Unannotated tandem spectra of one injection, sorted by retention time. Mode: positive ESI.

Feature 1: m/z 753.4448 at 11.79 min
#  Ion m/z  INTENSITY
1  251.1494  5
2  289.1719  5
3  376.2396  5
4  397.2342  6
5  544.9030  5
6  685.4291  100
7  686.4324  28
8  687.4374  9
9  709.3813  8
10  711.3819  12
11  712.3810  9
12  749.5119  5
13  750.4921  6
14  750.5721  5

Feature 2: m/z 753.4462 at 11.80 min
#  Ion m/z  INTENSITY
1  397.2269  11
2  398.2227  7
3  399.3051  5
4  521.4014  5
5  685.4304  100
6  686.4337  53
7  687.4409  22
8  688.4382  5
9  709.3710  9
10  709.4209  6
11  710.3726  8
12  711.3726  12
13  751.4724  6
14  751.5220  7

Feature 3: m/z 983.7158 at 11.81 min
#  Ion m/z  INTENSITY
1  226.9478  8
2  261.9682  5
3  265.7378  5
4  317.1893  6
5  321.2386  100
6  322.2401  30
7  359.2441  6
8  362.9253  7
9  432.9147  5
10  685.4321  80
11  686.4373  49
12  687.4419  16
13  688.4675  6
14  726.4552  5

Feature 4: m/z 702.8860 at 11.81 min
#  Ion m/z  INTENSITY
1  99.0266  13
2  158.9642  20
3  226.9493  62
4  362.9225  25
5  383.1396  20
6  430.9105  29
7  439.1979  21
8  495.2613  75
9  498.9015  19
10  551.3236  29
11  607.3928  14
12  655.5093  14
13  663.4453  100
14  700.4073  15

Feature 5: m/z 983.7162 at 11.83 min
#  Ion m/z  INTENSITY
1  132.9259  4
2  179.2305  5
3  226.9502  6
4  232.9277  4
5  319.1840  6
6  319.2264  4
7  320.6671  4
8  321.1419  6
9  321.2390  100
10  322.2454  23
11  323.2502  5
12  685.4332  94
13  686.4394  26
14  687.4324  9

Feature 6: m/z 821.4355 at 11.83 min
#  Ion m/z  INTENSITY
1  156.9878  4
2  161.0739  5
3  161.1033  11
4  162.1297  4
5  164.1390  8
6  165.1281  4
7  378.2894  4
8  447.3243  5
9  464.5280  4
10  685.4341  100
11  686.4406  49
12  687.4344  11
13  688.4415  6
14  818.5804  4

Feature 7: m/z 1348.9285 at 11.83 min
#  Ion m/z  INTENSITY
1  226.9494  6
2  430.9064  6
3  431.1295  5
4  533.2548  6
5  639.4783  6
6  679.1830  6
7  683.4429  9
8  685.4338  100
9  685.5422  10
10  686.2660  7
11  686.4347  42
12  687.4360  11
13  688.4457  7
14  692.4846  5

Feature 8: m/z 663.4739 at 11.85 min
#  Ion m/z  INTENSITY
1  249.1450  100
2  250.1486  14
3  333.2378  14
4  334.2458  10
5  335.2510  17
6  383.1396  13
7  439.2032  40
8  489.4245  10
9  495.2647  56
10  496.2690  16
11  551.3299  21
12  607.3912  37
13  608.3950  18
14  661.5361  22

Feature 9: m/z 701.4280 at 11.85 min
#  Ion m/z  INTENSITY
1  81.9353  20
2  149.1355  20
3  150.1441  20
4  226.9537  95
5  362.9259  36
6  430.9124  100
7  432.7225  23
8  498.8963  34
9  538.8033  20
10  588.4670  20
11  636.5164  34
12  639.4639  21
13  685.4306  44
14  698.9918  22

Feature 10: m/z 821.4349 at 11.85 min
#  Ion m/z  INTENSITY
1  161.1069  11
2  162.1109  5
3  163.1225  12
4  226.9487  9
5  301.1677  6
6  342.2580  6
7  685.4343  100
8  686.4365  69
9  687.4434  14
10  688.4388  6
11  753.4197  6
12  817.5723  8
13  818.5491  7
14  819.5953  9

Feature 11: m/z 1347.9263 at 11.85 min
#  Ion m/z  INTENSITY
1  226.9462  5
2  357.2458  4
3  377.0559  3
4  444.3340  3
5  566.8805  3
6  639.5444  3
7  685.4339  100
8  686.4362  39
9  686.5692  5
10  687.4366  10
11  687.5514  3
12  703.4537  3
13  993.8207  3
14  1280.0576  4

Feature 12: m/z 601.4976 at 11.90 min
#  Ion m/z  INTENSITY
1  206.1823  38
2  226.9516  73
3  278.2004  36
4  279.1912  100
5  294.9268  46
6  305.1622  38
7  317.2397  45
8  318.1834  43
9  559.4666  37
10  563.3840  77
11  564.3828  52
12  568.8599  41
13  598.0391  40
14  599.4808  78

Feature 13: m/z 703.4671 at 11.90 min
#  Ion m/z  INTENSITY
1  226.9501  50
2  362.9316  15
3  430.9121  46
4  439.1971  31
5  495.2641  100
6  551.3249  48
7  607.3824  20
8  635.5136  13
9  636.5123  13
10  657.4789  16
11  658.4768  13
12  663.4494  71
13  701.4026  23
14  701.5268  13

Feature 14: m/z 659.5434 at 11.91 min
#  Ion m/z  INTENSITY
1  208.1425  21
2  209.1492  15
3  249.1448  100
4  250.1456  19
5  263.1566  15
6  333.2367  31
7  334.2419  22
8  335.2517  24
9  336.2621  15
10  439.2027  17
11  489.4234  24
12  495.2637  42
13  607.3856  25
14  657.5024  16

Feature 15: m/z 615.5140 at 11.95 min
#  Ion m/z  INTENSITY
1  249.1453  12
2  288.2019  18
3  289.1702  7
4  301.1828  6
5  329.2065  9
6  334.2012  10
7  341.2419  11
8  357.2350  18
9  358.2436  7
10  365.2463  20
11  520.3824  6
12  612.4900  11
13  613.4802  100
14  613.5702  7

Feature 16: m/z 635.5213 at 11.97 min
#  Ion m/z  INTENSITY
1  161.1319  42
2  226.9522  71
3  341.2449  30
4  357.2027  38
5  362.9257  78
6  430.9160  57
7  463.6615  29
8  467.3826  29
9  483.5326  29
10  498.8874  32
11  569.4467  57
12  617.4673  31
13  633.4256  69
14  633.4883  100

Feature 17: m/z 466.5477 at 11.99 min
#  Ion m/z  INTENSITY
1  207.1698  59
2  228.9653  75
3  242.2442  100
4  242.2876  60
5  335.1544  60
6  349.0765  71
7  397.0508  63
8  402.9660  58
9  404.4897  65
10  421.3457  60
11  423.3295  71
12  434.3006  60
13  462.9119  60
14  463.2974  73

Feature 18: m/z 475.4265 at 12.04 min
#  Ion m/z  INTENSITY
1  143.8490  37
2  200.9015  37
3  206.1894  73
4  256.2591  42
5  318.6571  50
6  343.2989  41
7  383.3137  38
8  391.4545  37
9  399.3069  37
10  412.4798  41
11  428.2605  45
12  472.4041  36
13  472.5659  100
14  473.5679  50

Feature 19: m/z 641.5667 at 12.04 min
#  Ion m/z  INTENSITY
1  315.2414  6
2  321.3383  4
3  325.2612  4
4  327.2830  5
5  341.3017  13
6  342.2977  5
7  343.3193  6
8  357.2959  8
9  359.3190  6
10  365.3066  16
11  367.3229  10
12  383.3137  5
13  638.5926  15
14  639.6038  100

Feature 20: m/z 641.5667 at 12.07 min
#  Ion m/z  INTENSITY
1  289.2251  5
2  315.2419  4
3  341.2972  6
4  343.3166  4
5  357.2984  9
6  358.3008  4
7  359.3116  4
8  361.2888  4
9  365.3080  10
10  367.3199  9
11  596.5878  4
12  637.6175  5
13  638.6006  5
14  639.6039  100

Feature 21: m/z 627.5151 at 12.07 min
#  Ion m/z  INTENSITY
1  229.1540  6
2  279.2336  11
3  341.4236  6
4  348.9226  6
5  349.2552  100
6  350.2570  17
7  351.2631  23
8  352.9572  7
9  583.6151  8
10  624.5916  7
11  624.6388  7
12  624.7531  10
13  625.5813  19
14  625.7488  12

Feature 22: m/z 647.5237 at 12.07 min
#  Ion m/z  INTENSITY
1  158.9918  13
2  193.1490  19
3  226.9930  19
4  301.2733  11
5  341.2969  18
6  343.3170  11
7  365.3046  41
8  366.3137  15
9  367.3196  50
10  368.3151  11
11  369.3252  14
12  643.6533  9
13  644.6411  13
14  645.5930  100

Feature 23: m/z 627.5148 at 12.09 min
#  Ion m/z  INTENSITY
1  279.1882  6
2  349.1969  100
3  350.2008  13
4  351.2049  4
5  587.4600  4
6  623.6786  4
7  624.6220  4
8  625.3557  5
9  625.4325  4
10  625.4794  11
11  625.9315  3

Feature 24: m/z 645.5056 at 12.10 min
#  Ion m/z  INTENSITY
1  76.9648  15
2  237.1129  21
3  327.2243  17
4  341.2444  27
5  342.2543  19
6  343.2555  33
7  344.2476  18
8  365.2440  100
9  366.2487  20
10  367.2577  48
11  641.4868  16
12  642.5375  29
13  643.4780  17
14  643.5264  59

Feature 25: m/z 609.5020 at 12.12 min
#  Ion m/z  INTENSITY
1  167.1004  25
2  200.9533  25
3  273.2072  31
4  282.3186  27
5  315.1914  31
6  317.2198  43
7  331.1877  100
8  333.2009  37
9  335.2028  26
10  357.2363  45
11  520.5804  27
12  606.6583  36
13  606.7003  36
14  607.4684  93

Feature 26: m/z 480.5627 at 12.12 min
#  Ion m/z  INTENSITY
1  143.1045  59
2  190.1566  62
3  193.2014  94
4  207.1750  96
5  226.2536  59
6  226.9576  100
7  230.2830  70
8  254.2874  74
9  285.2997  71
10  355.1300  61
11  442.2961  75
12  465.9438  75
13  478.4295  65
14  478.5341  59

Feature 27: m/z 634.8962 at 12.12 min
#  Ion m/z  INTENSITY
1  158.9634  59
2  193.1174  22
3  226.9496  100
4  294.9286  19
5  357.1986  25
6  357.2406  41
7  359.2106  17
8  360.2341  25
9  362.9243  47
10  383.2521  15
11  430.9161  32
12  498.8919  18
13  631.4525  22
14  632.5176  20

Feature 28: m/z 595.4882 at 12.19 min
#  Ion m/z  INTENSITY
1  226.9525  30
2  313.1693  22
3  315.2272  33
4  317.2411  33
5  318.2462  14
6  319.2636  17
7  341.2414  80
8  342.2474  21
9  343.2599  100
10  344.2592  22
11  365.2388  22
12  592.4811  24
13  593.4424  13
14  593.4844  22

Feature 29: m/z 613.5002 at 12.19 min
#  Ion m/z  INTENSITY
1  195.0980  60
2  249.1372  32
3  289.1716  62
4  333.2003  65
5  335.2144  96
6  336.2191  37
7  357.2340  43
8  359.2518  54
9  553.4206  42
10  554.4167  34
11  595.4852  53
12  610.4892  62
13  611.4128  49
14  611.4915  100

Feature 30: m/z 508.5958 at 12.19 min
#  Ion m/z  INTENSITY
1  194.1983  47
2  204.1722  43
3  256.2573  100
4  256.2944  93
5  257.2991  42
6  282.3150  46
7  284.3318  45
8  304.9811  46
9  359.8898  46
10  363.3908  44
11  380.3968  49
12  440.9694  49
13  501.5702  49
14  506.5621  100

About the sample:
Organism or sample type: Cyanobacteria
Acquired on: maXis
Preparation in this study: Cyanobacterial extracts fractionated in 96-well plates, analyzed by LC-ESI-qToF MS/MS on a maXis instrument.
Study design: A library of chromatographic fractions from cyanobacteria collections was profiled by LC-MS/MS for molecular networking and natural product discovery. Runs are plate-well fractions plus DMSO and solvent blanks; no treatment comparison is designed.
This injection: method: LC-ESI-qToF MS/MS, maXis
Title: Cyanobacteria
